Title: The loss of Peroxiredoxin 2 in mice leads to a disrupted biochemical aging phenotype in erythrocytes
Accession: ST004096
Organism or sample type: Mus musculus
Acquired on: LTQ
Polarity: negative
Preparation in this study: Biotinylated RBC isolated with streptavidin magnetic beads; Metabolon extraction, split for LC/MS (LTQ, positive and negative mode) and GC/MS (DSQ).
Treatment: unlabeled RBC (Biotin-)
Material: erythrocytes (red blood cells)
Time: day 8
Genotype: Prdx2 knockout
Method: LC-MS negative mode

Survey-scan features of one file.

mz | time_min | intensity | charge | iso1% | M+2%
487.0 | 4.65 | 1.6e3 | - | - | -
456.7 | 4.65 | 1.6e3 | - | - | -
266.4 | 4.66 | 7.4e3 | - | - | -
400.4 | 4.66 | 3.6e3 | - | - | -
398.7 | 4.66 | 3.0e3 | - | - | -
357.9 | 4.66 | 2.0e3 | - | - | -
522.7 | 4.66 | 1.9e3 | - | - | -
670.9 | 4.66 | 1.7e3 | - | - | -
302.4 | 4.66 | 1.6e3 | - | - | -
380.2 | 4.66 | 1.5e3 | - | - | -
782.2 | 4.66 | 1.4e3 | - | - | -
334.6 | 4.67 | 7.9e3 | - | - | -
265.2 | 4.67 | 3.6e3 | - | - | -
365.4 | 4.67 | 3.6e3 | - | - | -
461.1 | 4.67 | 3.1e3 | - | - | -
518.4 | 4.67 | 2.0e3 | - | - | -
624.5 | 4.67 | 1.8e3 | - | - | -
628.5 | 4.67 | 1.7e3 | - | - | -
684.0 | 4.67 | 1.5e3 | - | - | -
462.9 | 4.67 | 1.5e3 | - | - | -
287.6 | 4.67 | 1.4e3 | - | - | -
288.8 | 4.67 | 7.9e3 | 1 | 19 | 26
418.4 | 4.67 | 5.3e3 | - | - | -
303.2 | 4.67 | 3.7e3 | - | - | -
572.3 | 4.67 | 1.9e3 | - | - | -
534.8 | 4.67 | 1.9e3 | - | - | -
560.3 | 4.67 | 1.9e3 | - | - | -
411.1 | 4.67 | 1.7e3 | - | - | -
327.0 | 4.68 | 5.9e3 | - | - | -
309.3 | 4.68 | 3.5e3 | - | - | -
268.4 | 4.68 | 2.5e3 | - | - | -
448.4 | 4.68 | 2.3e3 | - | - | -
395.9 | 4.68 | 2.2e3 | - | - | -
222.1 | 4.68 | 2.1e3 | - | - | -
482.3 | 4.68 | 2.1e3 | - | - | -
451.6 | 4.68 | 1.8e3 | - | - | -
416.4 | 4.68 | 1.7e3 | - | - | -
336.0 | 4.68 | 1.7e3 | - | - | -
489.7 | 4.68 | 1.4e3 | - | - | -
543.3 | 4.68 | 1.4e3 | - | - | -
